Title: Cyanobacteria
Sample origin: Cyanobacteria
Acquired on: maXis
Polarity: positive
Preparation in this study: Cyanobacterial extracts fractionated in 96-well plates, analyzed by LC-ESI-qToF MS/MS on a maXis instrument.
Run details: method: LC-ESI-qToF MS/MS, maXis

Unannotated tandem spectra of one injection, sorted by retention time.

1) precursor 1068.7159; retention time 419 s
over 30%: 553.352 / 537.354 / 465.298 | 10 to 30%: 554.353 / 551.327 / 538.357 / 467.311 | up to 10%: 578.317 / 555.355 / 536.336 / 535.336 / 466.299 / 422.274 / 323.100

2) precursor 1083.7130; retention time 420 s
over 30%: 554.352 / 553.352 / 465.301 | 10 to 30%: 555.360 / 466.299 | up to 10%: 552.879 / 551.339 / 538.372 / 535.328 / 509.322 / 498.293 / 467.310 / 428.514 / 422.279

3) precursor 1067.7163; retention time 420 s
over 30%: 553.351 / 538.356 / 537.356 | 10 to 30%: 578.313 / 577.307 / 554.357 / 539.362 / 536.340 / 535.332 / 509.329 / 467.308 / 466.341 / 466.293 | up to 10%: 551.335

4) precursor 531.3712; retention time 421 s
over 30%: 384.297 / 383.295 | 10 to 30%: 509.325 / 493.327 / 466.299 / 465.297 / 366.293 / 201.162 / 161.133 / 161.094 / 147.118 / 146.103 / 121.104 / 95.086

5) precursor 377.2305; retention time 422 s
over 30%: 377.231 | 10 to 30%: 375.181 / 309.204 | up to 10%: 363.265 / 300.175 / 290.183 / 270.737 / 263.061 / 217.167 / 187.146 / 186.991 / 184.125 / 158.988 / 72.969

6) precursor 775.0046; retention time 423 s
over 30%: 553.348 / 509.321 | 10 to 30%: 554.354 / 510.326 / 466.296 / 465.303 / 422.273 / 109.102 | up to 10%: 531.349 / 460.240 / 443.314 / 412.257 / 362.260 / 191.147

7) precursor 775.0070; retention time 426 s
over 30%: 554.353 / 553.349 / 510.321 / 509.322 | 10 to 30%: 555.351 / 512.341 / 467.310 / 466.305 / 465.299 / 452.329 / 421.275 / 381.274 / 286.311 / 260.925

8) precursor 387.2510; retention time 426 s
over 30%: 387.252 | 10 to 30%: 385.290 / 369.318 / 308.033 / 268.780 / 263.171 / 193.171 / 191.180 / 188.144 / 180.083 / 159.119 / 149.131 / 135.133 / 121.101

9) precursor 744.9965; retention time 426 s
over 30%: 509.323 | 10 to 30%: 510.328 / 493.324 | up to 10%: 743.435 / 511.327 / 509.823 / 501.326 / 494.328 / 491.314 / 421.267 / 397.267 / 379.264 / 363.271 / 313.252

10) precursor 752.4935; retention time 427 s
over 30%: 510.326 / 509.324 | 10 to 30%: 509.822 | up to 10%: 752.494 / 511.331 / 452.327 / 422.280 / 421.268 / 397.271 / 381.277 / 380.267 / 379.260 / 364.269 / 313.256

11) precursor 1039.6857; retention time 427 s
over 30%: 554.353 / 553.350 / 465.296 | 10 to 30%: 510.328 / 509.323 / 466.303 | up to 10%: 1039.674 / 555.356 / 551.333 / 467.304 / 451.287 / 436.295 / 422.276 / 379.257

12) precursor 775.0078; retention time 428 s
over 30%: 554.350 / 553.349 / 510.324 / 509.325 / 465.299 | 10 to 30%: 555.350 / 511.336 / 466.304 / 379.264 | up to 10%: 421.267 / 397.248 / 381.275 / 291.127 / 286.313

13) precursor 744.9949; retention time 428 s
over 30%: 510.324 / 509.323 | 10 to 30%: 509.823 / 501.830 / 493.327 / 491.323 / 434.314 / 422.271 | up to 10%: 743.436 / 527.371 / 510.826 / 501.325 / 495.341 / 494.331

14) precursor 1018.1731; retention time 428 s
over 30%: 553.349 / 510.326 / 509.324 | 10 to 30%: 775.005 / 774.504 / 753.494 / 752.991 / 752.491 / 554.354 / 537.353 / 466.301 / 465.298 | up to 10%: 995.657 / 511.333

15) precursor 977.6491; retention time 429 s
over 30%: 510.325 / 509.324 / 493.327 / 491.314 | 10 to 30%: 494.332 / 492.317 | up to 10%: 977.651 / 511.331 / 507.304 / 495.337 / 421.272 / 397.272 / 381.274 / 379.263

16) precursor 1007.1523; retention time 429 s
over 30%: 553.348 / 531.304 / 525.295 / 509.324 | 10 to 30%: 767.011 / 763.987 / 760.985 / 554.353 / 538.362 / 537.356 / 526.299 / 510.326 / 493.326 / 491.313

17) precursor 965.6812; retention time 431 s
over 30%: 509.322 / 479.314 | 10 to 30%: 510.328 / 493.326 / 491.312 / 379.257 | up to 10%: 965.680 / 856.554 / 494.334 / 492.316 / 480.318 / 422.273 / 421.273 / 397.275

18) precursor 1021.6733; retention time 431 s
over 30%: 554.355 / 553.349 / 537.354 / 510.326 / 509.324 | 10 to 30%: 1021.665 / 538.357 / 491.313 / 466.301 / 465.295 / 381.278 | up to 10%: 995.658 / 774.506 / 493.327

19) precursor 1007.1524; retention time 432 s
over 30%: 553.346 / 525.298 / 510.328 / 509.322 | 10 to 30%: 995.656 / 764.983 / 763.982 / 763.482 / 761.482 / 554.347 / 537.351 / 531.303 / 493.324 / 421.270

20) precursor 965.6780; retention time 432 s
over 30%: 510.327 / 509.322 / 479.313 | 10 to 30%: 493.327 / 492.315 / 491.313 / 480.316 / 421.272 / 379.261 / 313.248 | up to 10%: 511.332 / 495.336 / 481.334 / 380.267

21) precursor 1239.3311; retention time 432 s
over 30%: 752.489 / 510.328 / 509.323 | 10 to 30%: 753.492 / 752.990 | up to 10%: 996.661 / 996.168 / 995.659 / 753.990 / 531.301 / 511.329 / 509.829 / 422.283 / 421.269

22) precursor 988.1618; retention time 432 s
over 30%: 510.325 / 509.325 | 10 to 30%: 752.987 / 744.993 / 744.492 / 493.327 | up to 10%: 753.491 / 750.011 / 743.484 / 511.334 / 491.312 / 421.269 / 381.277 / 313.251

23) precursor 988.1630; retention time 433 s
over 30%: 509.324 | 10 to 30%: 744.991 / 744.493 / 510.325 / 493.326 | up to 10%: 752.989 / 752.487 / 511.328 / 504.365 / 494.335 / 492.322 / 491.310 / 486.355 / 313.251

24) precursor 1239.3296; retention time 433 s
over 30%: 509.323 | 10 to 30%: 753.494 / 752.989 / 752.489 / 510.325 | up to 10%: 997.655 / 996.661 / 996.164 / 995.648 / 754.489 / 753.987 / 749.979 / 511.328 / 509.825

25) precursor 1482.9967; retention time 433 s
over 30%: 995.655 / 510.326 / 509.323 | 10 to 30%: 996.660 | up to 10%: 999.648 / 997.655 / 993.662 / 993.141 / 905.532 / 752.471 / 531.302 / 513.294 / 511.328 / 422.268

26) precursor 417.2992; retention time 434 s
over 30%: 417.296 | up to 10%: 415.281 / 414.357 / 414.265 / 381.319 / 328.247 / 313.245 / 312.164 / 226.162 / 196.141 / 175.207 / 167.084 / 149.132 / 147.093

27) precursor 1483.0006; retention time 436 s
over 30%: 510.324 / 509.323 | 10 to 30%: 997.661 / 996.659 / 995.657 / 511.328 | up to 10%: 998.653 / 993.167 / 923.577 / 531.300 / 454.255 / 421.271 / 379.259 / 211.103

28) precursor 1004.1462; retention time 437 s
over 30%: 763.481 / 531.303 / 509.324 | 10 to 30%: 764.483 / 763.983 / 760.979 / 760.473 / 537.355 / 533.308 / 526.311 / 525.295 / 511.331 / 510.325 / 421.269

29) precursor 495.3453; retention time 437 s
over 30%: 495.344 | 10 to 30%: 493.329 / 313.253 | up to 10%: 453.328 / 419.266 / 381.271 / 379.259 / 350.254 / 214.147 / 190.128 / 173.101 / 135.131 / 125.093 / 121.101

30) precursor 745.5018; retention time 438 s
over 30%: 510.325 / 509.323 / 495.344 | 10 to 30%: 496.347 | up to 10%: 745.506 / 497.353 / 494.343 / 493.330 / 491.314 / 421.270 / 397.272 / 381.277 / 379.259 / 313.250
